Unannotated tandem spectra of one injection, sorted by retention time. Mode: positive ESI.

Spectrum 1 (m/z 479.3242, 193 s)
Large (> 10 %): 59.0632, 88.1140, 309.2071, 419.2301, 443.2665, 479.3217 | Small (≤ 10 %): 88.0773, 88.0812, 89.0808, 89.1154, 153.0950, 365.2057, 367.2870, 383.2580, 384.2628, 462.2539

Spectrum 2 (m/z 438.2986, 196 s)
Large (> 10 %): 112.9998, 169.0256, 421.2713, 438.2988 | Small (≤ 10 %): 239.1494

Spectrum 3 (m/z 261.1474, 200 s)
Large (> 10 %): 98.9759, 99.9816, 140.0028, 141.0063, 158.9960, 159.0306, 159.9961, 160.0382, 200.0222, 200.9326, 200.9726, 201.0234, 201.0668, 220.0545, 226.1120, 226.1777, 244.1245 | Small (≤ 10 %): 160.0044, 219.8672, 220.1037, 243.2047, 244.1003

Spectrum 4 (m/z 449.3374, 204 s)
Large (> 10 %): 59.0632, 449.3385 | Small (≤ 10 %): 328.9766, 367.2820

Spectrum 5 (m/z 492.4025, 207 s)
Large (> 10 %): 102.1283, 251.0479, 307.1086, 363.1727, 419.2365, 433.2705, 475.2977, 492.4003 | Small (≤ 10 %): 86.0983, 100.1125, 101.1120, 149.0235, 163.0145, 391.2804

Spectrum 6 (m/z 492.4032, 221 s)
Large (> 10 %): 102.1277, 307.1100, 363.1728, 419.2351, 475.2994, 492.4032 | Small (≤ 10 %): 100.1132, 149.0240, 163.0147, 251.0468, 391.2905, 433.2697

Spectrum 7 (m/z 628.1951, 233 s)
Large (> 10 %): 223.0644, 266.9984, 281.0522, 341.0174, 355.0698, 371.1021, 429.0879, 445.1198, 628.1934 | Small (≤ 10 %): 207.0318, 241.0721, 297.0827, 389.1109, 593.1556, 611.1623

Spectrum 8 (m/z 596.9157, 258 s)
Large (> 10 %): 477.8701, 478.8655, 535.8863, 536.8859, 537.8783 | Small (≤ 10 %): 304.9046, 414.8705, 417.8583, 418.8575, 419.8476, 430.8297, 435.8493, 472.8708, 476.8653, 534.8185

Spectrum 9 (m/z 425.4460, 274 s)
Large (> 10 %): 88.0770, 88.1143, 239.1456, 240.1526, 408.3421, 425.4516 | Small (≤ 10 %): 59.0650, 89.0635, 133.0870, 134.0890, 177.1116, 324.1504, 326.2899, 327.2944, 338.2157, 354.8645, 354.8778, 365.1639, 365.2127, 407.2589, 407.8747

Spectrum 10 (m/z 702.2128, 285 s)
Large (> 10 %): 223.0631, 281.0509, 341.0179, 355.0699, 371.1012, 429.0887, 445.1201, 667.1763, 702.2118 | Small (≤ 10 %): 147.0651, 149.0440, 207.0318, 221.0845, 266.9984, 297.0829, 315.0945, 415.0334, 463.1323, 503.1053, 519.1378, 651.1459, 685.1849

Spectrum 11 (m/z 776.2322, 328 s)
Large (> 10 %): 281.0510, 341.0179, 355.0699, 371.1012, 429.0894, 445.1201, 503.1083, 741.1940, 776.2317 | Small (≤ 10 %): 147.0654, 207.0315, 221.0843, 223.0632, 266.9990, 297.0825, 389.1123, 415.0373, 519.1394, 725.1657

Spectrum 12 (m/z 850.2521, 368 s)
Large (> 10 %): 355.0688, 371.1013, 429.0879, 445.1189, 815.2155, 850.2495 | Small (≤ 10 %): 147.0662, 207.0317, 221.0845, 223.0649, 266.9977, 281.0496, 297.0831, 341.0188, 415.0428, 503.1071, 519.1376, 577.1247

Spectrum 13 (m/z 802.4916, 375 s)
Large (> 10 %): 445.1993, 483.3726, 532.2350, 715.4625, 802.4958 | Small (≤ 10 %): 199.0939, 223.9747, 227.1240, 353.1958, 369.1805, 387.2008, 438.3821, 439.3616, 455.3333, 465.3513, 467.3652, 607.4073, 609.4359, 625.4242, 742.5751, 772.5206, 773.0262

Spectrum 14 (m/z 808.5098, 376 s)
Large (> 10 %): 721.4758, 808.5129 | Small (≤ 10 %): 184.0695, 184.0873, 222.0870, 282.1007, 537.3295, 537.3564, 550.3385, 579.5279, 580.5375, 650.4142, 650.4390, 721.5038, 721.6118, 736.6007

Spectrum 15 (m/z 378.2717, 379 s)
Large (> 10 %): 162.9482, 264.2706, 279.0931, 343.2065, 369.2682, 378.2722 | Small (≤ 10 %): 100.1139, 179.1106, 222.0195, 256.9750, 257.9710, 264.2544, 279.1090, 284.9676, 295.1781, 295.2200, 325.2074, 360.1815, 361.2916, 361.3074, 361.3436, 369.2935

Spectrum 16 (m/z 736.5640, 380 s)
Large (> 10 %): 736.5634 | Small (≤ 10 %): 86.0945, 264.2649, 294.2809, 469.8063, 470.3008, 516.5138, 534.5254, 535.5156, 535.5375, 579.5283, 645.0375, 666.4449, 696.4570, 696.4810, 707.0320, 707.5278

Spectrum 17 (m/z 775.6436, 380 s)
Large (> 10 %): 184.0730, 717.5904, 775.6438

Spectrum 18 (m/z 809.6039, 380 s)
Large (> 10 %): 722.4798, 736.5637, 737.0694, 809.5977 | Small (≤ 10 %): 59.0634, 534.5422, 579.5335, 600.8640, 707.0347, 721.4380, 737.0408, 737.5606, 739.5884, 749.5516, 765.0391, 778.5237, 778.5412, 779.5146, 779.5419, 780.0029, 791.4961, 795.4918

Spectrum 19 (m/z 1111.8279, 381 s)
Large (> 10 %): 184.0717, 717.5908, 718.5942, 739.5690, 1111.8293 | Small (≤ 10 %): 556.5077, 680.4943, 718.5646, 719.5844, 740.5656, 741.5530, 741.5857, 909.5363, 909.5843

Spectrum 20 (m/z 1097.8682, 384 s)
Large (> 10 %): 680.5026, 739.5746, 740.5735, 1097.8667 | Small (≤ 10 %): 556.5093

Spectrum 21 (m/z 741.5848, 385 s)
Large (> 10 %): 558.5143, 682.5054, 741.5797 | Small (≤ 10 %): 556.5071, 557.5112, 681.5038

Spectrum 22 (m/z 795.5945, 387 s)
Large (> 10 %): 579.5336, 778.5569 | Small (≤ 10 %): 262.0505

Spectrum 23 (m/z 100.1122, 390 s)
Large (> 10 %): 55.0581, 83.0871, 100.1145 | Small (≤ 10 %): 53.0414, 59.0638

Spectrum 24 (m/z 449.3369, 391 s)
Large (> 10 %): 59.0633, 449.3367 | Small (≤ 10 %): 350.3376

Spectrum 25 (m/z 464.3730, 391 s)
Large (> 10 %): 74.0981, 447.3344, 464.3783 | Small (≤ 10 %): 71.0847, 88.1133, 100.1199, 165.0433, 381.2101, 417.3239, 429.1011, 431.0916, 447.1153

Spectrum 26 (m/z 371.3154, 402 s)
Large (> 10 %): 59.0652, 71.0876, 88.1134, 129.0535, 267.0081, 310.3143, 371.3205 | Small (≤ 10 %): 109.0976

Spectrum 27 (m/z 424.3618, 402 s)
Large (> 10 %): 133.0853, 239.1480, 407.3404, 424.3648 | Small (≤ 10 %): 84.0865, 88.1148, 89.0621, 149.0166, 177.1084, 195.1269, 325.2853

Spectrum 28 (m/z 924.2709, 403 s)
Large (> 10 %): 355.0686, 371.1024, 429.0867, 445.1189, 924.2695 | Small (≤ 10 %): 207.0288, 221.0820, 223.0652, 266.9973, 281.0487, 297.0828, 341.0182, 415.0424, 503.1072, 519.1396, 577.1309, 593.1548, 593.1758, 651.1254, 864.4067, 889.2292

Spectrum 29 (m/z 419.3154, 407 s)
Large (> 10 %): 71.0886, 85.1005, 127.1505, 149.0211, 275.1653, 293.1762, 384.2763, 419.3120 | Small (≤ 10 %): 57.0704, 57.0853, 88.1152, 299.1922, 336.2494

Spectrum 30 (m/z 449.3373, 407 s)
Large (> 10 %): 59.0633, 449.3421 | Small (≤ 10 %): 325.8950, 414.2845

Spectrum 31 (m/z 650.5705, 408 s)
Large (> 10 %): 88.1120, 650.5765 | Small (≤ 10 %): 88.1217, 563.3883, 563.4209

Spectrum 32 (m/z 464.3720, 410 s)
Large (> 10 %): 74.0985, 464.3726 | Small (≤ 10 %): 88.1114, 149.0251, 171.1346, 343.0122, 381.2118, 381.2524, 417.3148, 429.0919, 431.0931, 447.1317, 447.3501, 447.4150

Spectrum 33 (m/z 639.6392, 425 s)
Large (> 10 %): 88.1137, 264.2686, 534.5247, 552.5329, 639.6387 | Small (≤ 10 %): 252.2680, 282.2798, 504.5153, 516.5165, 637.5979

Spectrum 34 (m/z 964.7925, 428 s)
Large (> 10 %): 413.2669, 574.5172, 964.7963

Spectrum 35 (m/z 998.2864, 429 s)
Large (> 10 %): 355.0704, 371.1017, 429.0894, 445.1210, 963.2508, 998.2890 | Small (≤ 10 %): 207.0321, 221.0848, 223.0639, 266.9987, 281.0508, 297.0839, 341.0182, 415.0371, 503.1065, 519.1412, 577.1329, 593.1564, 725.1642, 741.1931, 947.2216

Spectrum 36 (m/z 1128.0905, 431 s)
Large (> 10 %): 574.5172, 575.5208, 576.5234

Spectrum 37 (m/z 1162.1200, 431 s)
Large (> 10 %): 574.5062, 575.5140, 575.5411, 576.5192, 610.5787, 610.5942, 1100.2725, 1100.3473, 1126.0588, 1132.7159, 1162.1302 | Small (≤ 10 %): 59.0679, 576.5361

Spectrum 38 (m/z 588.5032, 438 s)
Large (> 10 %): 74.0982, 263.1513 | Small (≤ 10 %): 313.2378

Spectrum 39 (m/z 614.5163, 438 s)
Large (> 10 %): 100.1133, 614.5181 | Small (≤ 10 %): 133.0892, 207.1222, 281.0149, 429.2169, 429.2428, 549.3209, 563.3268, 579.3661, 579.4039, 597.3948

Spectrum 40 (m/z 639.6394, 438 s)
Large (> 10 %): 88.1139, 264.2672, 282.2786, 534.5278, 538.3908, 552.5364, 639.6472 | Small (≤ 10 %): 59.0603, 88.0811, 343.1826

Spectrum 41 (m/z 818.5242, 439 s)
Large (> 10 %): 715.4586, 758.5018, 818.5217 | Small (≤ 10 %): 445.2052, 488.2450

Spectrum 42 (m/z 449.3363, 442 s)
Large (> 10 %): 59.0634, 449.3387 | Small (≤ 10 %): 350.3392, 398.7224

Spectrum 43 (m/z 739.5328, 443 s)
Large (> 10 %): 579.5337, 680.4968, 739.5408 | Small (≤ 10 %): 253.2549, 290.9368, 445.2025, 543.1813, 556.5065, 568.2136, 580.5414, 581.2107, 582.8773, 586.2203, 587.2211, 599.2025, 629.2610, 715.4656, 718.0089, 737.1410

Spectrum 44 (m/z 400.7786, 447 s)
Large (> 10 %): 309.2113, 400.7823 | Small (≤ 10 %): 88.1118, 163.0156

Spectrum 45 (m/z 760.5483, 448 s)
Large (> 10 %): 579.5352, 760.5533 | Small (≤ 10 %): 184.0718, 445.2155, 492.3466, 580.5434, 603.9162, 604.4054, 625.4143, 628.2646, 628.2913, 671.3040, 683.4470, 715.4573, 739.0399, 758.4912, 758.5941

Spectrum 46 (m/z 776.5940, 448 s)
Large (> 10 %): 579.5365, 725.5148, 768.6054, 769.6116, 776.5927 | Small (≤ 10 %): 446.1977, 498.3658, 580.5416, 585.5427, 601.5134, 601.5340, 709.5251, 715.4593, 716.4566, 716.4882, 726.5134, 767.6068

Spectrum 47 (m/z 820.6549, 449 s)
Large (> 10 %): 184.0737, 762.6011, 820.6539

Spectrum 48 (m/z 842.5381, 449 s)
Large (> 10 %): 725.5118, 784.5805, 842.5413 | Small (≤ 10 %): 601.5205

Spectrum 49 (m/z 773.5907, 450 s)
Large (> 10 %): 184.0727, 725.5090, 762.5986, 763.5982, 773.5878 | Small (≤ 10 %): 492.3460, 579.5370, 601.5156

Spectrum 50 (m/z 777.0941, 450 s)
Large (> 10 %): 579.5360, 725.5071, 726.5039, 768.6074, 769.6125, 777.0972 | Small (≤ 10 %): 439.2871, 492.3532, 499.3450, 580.5149, 580.5507, 581.5355, 585.5355, 586.5657, 592.3716, 601.5076, 602.5166, 709.5320, 709.5486, 710.5369, 717.4628, 770.6042

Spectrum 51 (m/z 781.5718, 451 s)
Large (> 10 %): 492.3437, 781.5729 | Small (≤ 10 %): 357.1849, 433.2701, 492.2778, 493.3481, 579.5337, 580.5247, 646.4472, 646.9495, 741.4783, 762.6151

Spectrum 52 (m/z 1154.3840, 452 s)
Large (> 10 %): 762.6006, 784.5844, 785.5869, 1154.3777 | Small (≤ 10 %): 184.0739, 492.3392, 725.5187, 763.5863, 763.6089, 764.5780, 1136.4167

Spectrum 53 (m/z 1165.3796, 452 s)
Large (> 10 %): 784.5828, 785.5858, 1165.3746 | Small (≤ 10 %): 601.5146, 725.5082

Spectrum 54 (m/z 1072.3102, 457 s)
Large (> 10 %): 355.0693, 371.1015, 429.0884, 445.1196, 1072.3075 | Small (≤ 10 %): 221.0832, 223.0620, 266.9948, 281.0514, 297.0817, 341.0171, 415.0292, 503.1100, 519.1385, 577.1263, 665.4670, 784.5812, 799.1844, 815.2141, 1012.4750, 1021.2647, 1037.2656

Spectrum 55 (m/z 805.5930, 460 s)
Large (> 10 %): 143.1544, 413.2652, 414.2709, 415.2787, 647.4425, 745.5102, 752.4665, 805.5955 | Small (≤ 10 %): 143.1104, 237.0802, 590.4492, 608.3970, 663.4708, 685.4864, 743.4452, 743.4604, 745.4733, 745.5351, 768.6001, 768.6451, 784.5948, 789.0464

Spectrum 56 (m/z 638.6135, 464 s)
Large (> 10 %): 283.2635, 311.2968, 638.6084 | Small (≤ 10 %): 102.1285, 565.5640, 603.5302

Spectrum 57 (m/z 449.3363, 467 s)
Large (> 10 %): 59.0634, 449.3397 | Small (≤ 10 %): 350.3432, 366.2110

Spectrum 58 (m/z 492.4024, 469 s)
Large (> 10 %): 102.1290, 363.1719, 475.2989, 492.4044 | Small (≤ 10 %): 88.1162, 100.1126, 101.1113, 251.0512, 307.1105, 419.2354, 475.1773

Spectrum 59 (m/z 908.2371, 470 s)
Large (> 10 %): 355.0673, 371.0993, 445.1213, 908.2476 | Small (≤ 10 %): 223.0634, 266.9955, 281.0518, 297.0814, 341.0019, 341.0226, 415.0390, 429.0816, 429.0938, 580.5418, 699.2821, 744.4887, 783.3020, 784.5762, 813.3531, 843.4091, 848.5240, 864.4951

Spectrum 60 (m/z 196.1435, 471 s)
Large (> 10 %): 69.9625, 113.9510, 154.9773, 196.1437 | Small (≤ 10 %): 54.9416, 71.9411, 73.0294, 110.9904, 112.0506, 131.9606, 137.1087, 150.0834, 154.0961, 161.0809, 179.0819, 179.0994

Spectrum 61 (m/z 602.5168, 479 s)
Large (> 10 %): 88.1134, 602.5170 | Small (≤ 10 %): 88.0734, 89.0634, 133.0850, 416.2777, 417.2580

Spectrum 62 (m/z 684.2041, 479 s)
Large (> 10 %): 341.0173, 355.0711, 429.0896, 684.2041 | Small (≤ 10 %): 147.0656, 207.0317, 221.0848, 266.9988, 281.0508, 295.1028, 400.9844, 445.1205, 475.0027, 489.0579, 651.1439

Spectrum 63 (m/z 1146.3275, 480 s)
Large (> 10 %): 355.0703, 429.0864, 1111.2885, 1146.3223 | Small (≤ 10 %): 221.0834, 267.0014, 281.0519, 295.1004, 341.0173, 369.1251, 371.0970, 445.1207, 503.1125, 519.1331, 577.1190, 651.1519, 889.2278, 1095.2443

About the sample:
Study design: Postmortem serum from infants who died of Sudden Infant Death Syndrome was compared with control infants by lipidomics. Pooled plasma, experiment pool and lipid standard runs serve as quality and reference samples.
Material: lipid standards
Run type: standard
Method: positive mode
Title: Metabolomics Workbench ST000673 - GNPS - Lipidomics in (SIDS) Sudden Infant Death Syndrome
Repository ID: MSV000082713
